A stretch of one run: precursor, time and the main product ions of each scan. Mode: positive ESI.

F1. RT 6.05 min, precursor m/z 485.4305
STRONG: m/z 59.0608 / 424.9768 / 468.4282 / 485.4329
WEAK: m/z 172.9780 / 186.1597 / 234.9688

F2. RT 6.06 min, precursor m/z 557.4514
STRONG: m/z 59.0640 / 557.4451
WEAK: m/z 167.0809 / 497.2841

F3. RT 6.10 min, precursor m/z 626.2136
STRONG: m/z 223.0630 / 281.0499 / 297.0814 / 355.0697 / 369.1180 / 429.0905 / 445.1145 / 519.1401 / 626.2149
WEAK: m/z 147.0655 / 149.0457 / 207.0320 / 221.0857 / 225.0420 / 239.0939 / 265.0227 / 266.9980 / 283.0271 / 299.0652 / 313.1125 / 341.0151 / 359.0308 / 371.0956 / 387.1320 / 415.0333 / 503.1107 / 609.1837

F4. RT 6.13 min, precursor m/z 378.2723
STRONG: m/z 162.9468 / 264.2677 / 369.2668 / 378.2728
WEAK: m/z 86.0997 / 98.9788 / 118.9231 / 129.0220 / 136.9298 / 172.9409 / 180.9581 / 222.0260 / 240.0212 / 240.0339 / 246.1505 / 256.9630 / 257.9673 / 259.1540 / 259.1745 / 265.2478 / 274.9814 / 275.9725 / 282.9951 / 297.0122 / 308.2269 / 317.0231 / 343.2156 / 361.2208

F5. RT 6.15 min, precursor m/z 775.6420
STRONG: m/z 184.0734 / 717.5884
WEAK: m/z 775.6389

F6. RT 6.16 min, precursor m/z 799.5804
STRONG: m/z 680.4951 / 739.5697 / 799.5804
WEAK: m/z 556.5056 / 747.5535

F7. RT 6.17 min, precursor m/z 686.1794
STRONG: m/z 281.0510 / 355.0707 / 371.0995 / 686.1793
WEAK: m/z 207.0318 / 223.0638 / 225.0423 / 267.0014 / 268.9719 / 285.0168 / 297.0841 / 299.0607 / 341.0154 / 341.0311 / 373.0722 / 429.0810 / 579.1053

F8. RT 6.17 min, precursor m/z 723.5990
STRONG: m/z 664.5213 / 723.5942
WEAK: m/z 86.0992 / 510.5201 / 516.5123 / 534.5280 / 540.5341 / 664.5710 / 721.2778

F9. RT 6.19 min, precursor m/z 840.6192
STRONG: m/z 782.5667 / 840.6237
WEAK: m/z 184.0729

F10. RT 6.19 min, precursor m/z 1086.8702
STRONG: m/z 184.0733 / 680.4885 / 717.5853 / 739.5672 / 740.6020 / 1086.8712
WEAK: m/z 104.1115 / 717.5576 / 739.5327 / 739.6166 / 741.5685 / 742.5179

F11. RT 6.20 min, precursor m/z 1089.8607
STRONG: m/z 682.4810 / 698.5031 / 699.4935 / 717.5990 / 723.5925 / 739.5653 / 740.5594 / 740.5770 / 1089.8639
WEAK: m/z 119.0841 / 556.4904 / 664.5324 / 680.5045 / 681.4515 / 681.4952 / 718.5776 / 723.6165 / 749.9704 / 759.5825

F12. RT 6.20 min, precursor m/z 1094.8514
STRONG: m/z 703.4471 / 704.4514 / 1094.8579
WEAK: m/z 704.4803 / 736.5482 / 739.5692 / 740.5578 / 740.5848 / 828.0931 / 1074.0765

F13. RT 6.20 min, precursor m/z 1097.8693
STRONG: m/z 739.5687 / 1097.8567
WEAK: m/z 556.5036 / 680.5033 / 740.5770

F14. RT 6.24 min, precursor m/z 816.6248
STRONG: m/z 758.5663
WEAK: m/z 184.0732 / 757.4775

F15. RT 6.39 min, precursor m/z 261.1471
STRONG: m/z 98.9755 / 99.9806 / 140.0031 / 158.9932 / 159.0300 / 159.9984 / 160.0368
WEAK: m/z 59.0675 / 71.9524 / 79.0568 / 114.0675 / 116.9871 / 141.0058 / 159.0034 / 160.0164 / 177.0044 / 177.0416 / 200.0259 / 200.0548 / 201.0232 / 201.0512 / 220.0500 / 226.1873

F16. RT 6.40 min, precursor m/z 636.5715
STRONG: m/z 636.5791
WEAK: m/z 89.0582 / 133.0879 / 283.1739 / 295.1217 / 451.3642 / 556.4236 / 573.3359 / 601.5549 / 634.5317

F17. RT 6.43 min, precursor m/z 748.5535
STRONG: m/z 341.1046 / 355.2412 / 355.2794 / 579.5330
WEAK: m/z 72.0445 / 250.1748 / 341.0925 / 391.2781 / 579.5641 / 632.4376 / 731.3949 / 731.5858

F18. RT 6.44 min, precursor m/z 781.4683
STRONG: m/z 579.5375 / 781.4728
WEAK: m/z 59.0624 / 59.0709 / 327.2811 / 391.2000 / 722.4849 / 764.5464

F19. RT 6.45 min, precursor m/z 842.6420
STRONG: m/z 784.5808
WEAK: m/z 59.0633 / 184.0721

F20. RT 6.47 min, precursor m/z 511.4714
STRONG: m/z 59.0641 / 151.1452 / 219.2133 / 237.2185 / 429.2450 / 475.4673 / 494.4989
WEAK: m/z 265.2568

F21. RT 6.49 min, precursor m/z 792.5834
STRONG: m/z 184.0723 / 734.5674 / 792.5920

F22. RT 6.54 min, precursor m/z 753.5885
STRONG: m/z 570.5182 / 694.5126 / 753.5827
WEAK: m/z 146.9800 / 184.0720 / 371.2337 / 372.2399 / 392.2946 / 580.5354 / 581.5374 / 695.5128 / 744.9802

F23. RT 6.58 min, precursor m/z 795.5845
STRONG: m/z 579.5337 / 778.5558

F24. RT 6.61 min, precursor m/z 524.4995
STRONG: m/z 236.2369 / 506.4868 / 506.5125
WEAK: m/z 85.1118 / 116.1095 / 224.2308 / 224.2466 / 270.1884 / 339.0949 / 363.2100 / 395.1008 / 413.2748 / 444.3351 / 483.2668 / 524.5047

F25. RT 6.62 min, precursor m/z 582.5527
STRONG: m/z 582.5507
WEAK: m/z 59.0627 / 88.1157 / 109.8498 / 192.1311 / 414.2552 / 444.3410

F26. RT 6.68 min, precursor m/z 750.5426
STRONG: m/z 609.5203 / 750.5389
WEAK: m/z 343.1609 / 361.2661 / 364.2580 / 387.2934 / 390.2825 / 565.5148 / 732.5204

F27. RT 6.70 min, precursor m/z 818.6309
STRONG: m/z 184.0744 / 760.5880 / 818.6390
WEAK: m/z 677.5461 / 759.5382 / 801.3218

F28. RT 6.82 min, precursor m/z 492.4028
STRONG: m/z 102.1278 / 475.2984 / 492.4076
WEAK: m/z 60.0850 / 251.0474 / 307.1105 / 363.1767 / 419.2369

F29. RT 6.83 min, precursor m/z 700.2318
STRONG: m/z 281.0511 / 355.0687 / 371.0994 / 445.1189 / 593.1570 / 700.2277
WEAK: m/z 149.0423 / 207.0286 / 221.0830 / 223.0681 / 267.0014 / 285.0072 / 297.0761 / 297.0916 / 299.0588 / 326.9567 / 341.0178 / 359.0312 / 400.9821 / 415.0266 / 429.0915 / 489.0415 / 503.0886 / 503.1138 / 577.1097 / 577.1444 / 577.1636

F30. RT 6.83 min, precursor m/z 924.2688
STRONG: m/z 355.0719 / 371.1006 / 429.0901 / 445.1178 / 924.2652
WEAK: m/z 184.0739 / 223.0623 / 239.1025 / 266.9923 / 281.0486 / 339.9648 / 341.0213 / 355.1013 / 359.0154 / 415.0408 / 503.1106 / 519.1376 / 577.1102 / 577.1204 / 593.1487 / 667.1633 / 889.2293 / 892.9832

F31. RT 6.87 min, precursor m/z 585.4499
STRONG: m/z 585.4454
WEAK: m/z 59.0638

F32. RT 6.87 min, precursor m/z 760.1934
STRONG: m/z 355.0693 / 371.0989 / 760.2032
WEAK: m/z 207.0329 / 221.0901 / 223.0577 / 223.0724 / 266.9966 / 268.9766 / 281.0491 / 285.0253 / 297.0769 / 297.1015 / 299.0643 / 341.0162 / 415.0259 / 429.0892 / 429.1127 / 445.1151 / 447.1126 / 653.1427 / 655.9308

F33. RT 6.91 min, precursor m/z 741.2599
STRONG: m/z 59.0626 / 741.2573
WEAK: m/z 468.8661 / 598.8730 / 654.9720 / 688.2219

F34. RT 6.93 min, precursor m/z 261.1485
STRONG: m/z 98.9766 / 99.9825 / 140.0004 / 141.0062 / 158.9968 / 159.0346 / 160.0016
WEAK: m/z 142.0384 / 158.0251 / 177.0114 / 178.0513 / 220.0592

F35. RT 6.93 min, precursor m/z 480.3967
STRONG: m/z 88.1122 / 89.1187 / 463.4572 / 480.3924
WEAK: m/z 90.0918 / 149.0219 / 281.0513

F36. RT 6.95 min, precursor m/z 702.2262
STRONG: m/z 371.0988 / 702.2324
WEAK: m/z 223.0620 / 266.9984 / 268.9924 / 282.0495 / 299.0837 / 355.0619 / 355.0823 / 356.0760 / 357.0614 / 372.0992 / 373.0881 / 373.1106 / 431.0905 / 445.1160 / 446.1230 / 447.1222 / 667.1660

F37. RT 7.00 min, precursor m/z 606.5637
STRONG: m/z 133.0848 / 239.1475 / 526.4198 / 606.5610
WEAK: m/z 59.0511 / 59.0627 / 88.1153 / 89.0621 / 149.0950 / 177.1127 / 216.1199 / 349.1834 / 509.4170 / 518.4813 / 526.4356 / 576.3115 / 597.9564 / 604.6270

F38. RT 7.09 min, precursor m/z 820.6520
STRONG: m/z 762.5998 / 820.6530
WEAK: m/z 184.0737

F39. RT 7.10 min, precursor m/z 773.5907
STRONG: m/z 184.0735 / 725.5057 / 762.6013 / 773.5987
WEAK: m/z 579.5337 / 601.5184

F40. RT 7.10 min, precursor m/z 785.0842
STRONG: m/z 579.5309 / 601.5168 / 725.5098 / 785.0862
WEAK: m/z 146.9814 / 455.2529 / 580.5443 / 602.5262 / 726.5092

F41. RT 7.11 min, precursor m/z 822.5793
STRONG: m/z 764.6060 / 822.5760
WEAK: m/z 184.0732 / 185.0772 / 601.5202 / 725.5047 / 763.6026 / 784.5835

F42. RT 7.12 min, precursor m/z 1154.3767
STRONG: m/z 762.6000 / 784.5765 / 1154.3876
WEAK: m/z 184.0743 / 602.5060 / 725.4990 / 763.5712 / 763.6002 / 763.6296 / 764.6066 / 784.6423 / 785.5737

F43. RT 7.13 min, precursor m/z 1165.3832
STRONG: m/z 610.5869 / 611.5906 / 612.5935 / 613.5961 / 784.5789 / 1165.3759
WEAK: m/z 59.0649 / 534.5307 / 535.5228 / 552.5143 / 725.4955 / 762.6039 / 762.6234

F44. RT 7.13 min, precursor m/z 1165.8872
STRONG: m/z 784.5801 / 785.5829 / 1165.8707
WEAK: m/z 534.5247 / 535.5221 / 552.5256 / 602.5230 / 610.5898 / 611.5933 / 612.5928 / 613.5939 / 614.5942 / 638.3435 / 725.4966 / 763.6195 / 785.6087 / 786.5579 / 887.6813 / 1135.8025

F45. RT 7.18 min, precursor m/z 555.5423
STRONG: m/z 264.2684 / 265.2718 / 266.2768 / 537.5345 / 555.5457
WEAK: m/z 253.2702 / 267.2777 / 282.2784 / 283.2808 / 284.2867 / 507.5172 / 517.5169 / 519.5170 / 535.5303 / 536.5270

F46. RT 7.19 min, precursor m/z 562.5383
STRONG: m/z 195.1231 / 517.4612 / 527.4473 / 562.5390
WEAK: m/z 89.0612 / 133.0854 / 151.0991 / 159.0772 / 159.0872 / 177.1141 / 201.0832 / 201.0958 / 363.3151 / 377.3249 / 482.4023 / 527.4824 / 545.4524

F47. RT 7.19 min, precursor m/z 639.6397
STRONG: m/z 88.1140 / 534.5211 / 622.3094 / 639.6400
WEAK: m/z 264.2708 / 282.2801 / 509.1852 / 510.1862 / 516.5085 / 552.5348 / 566.2510 / 566.3458 / 574.5189 / 622.4062

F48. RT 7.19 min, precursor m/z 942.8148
STRONG: m/z 534.5230 / 552.5341
WEAK: m/z 264.2679 / 516.5135 / 942.8044

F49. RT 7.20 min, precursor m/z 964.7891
STRONG: m/z 413.2647 / 574.5157 / 964.7955

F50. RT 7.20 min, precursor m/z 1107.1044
STRONG: m/z 534.5242 / 535.5272 / 536.5294 / 537.5318 / 552.5346 / 553.5378 / 554.5418 / 555.5472
WEAK: m/z 264.2679 / 265.2712 / 266.2744 / 516.5129 / 517.5161 / 518.5189

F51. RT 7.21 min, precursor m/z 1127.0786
STRONG: m/z 574.5164 / 575.5203

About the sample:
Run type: pooled QC
Method: positive mode
Data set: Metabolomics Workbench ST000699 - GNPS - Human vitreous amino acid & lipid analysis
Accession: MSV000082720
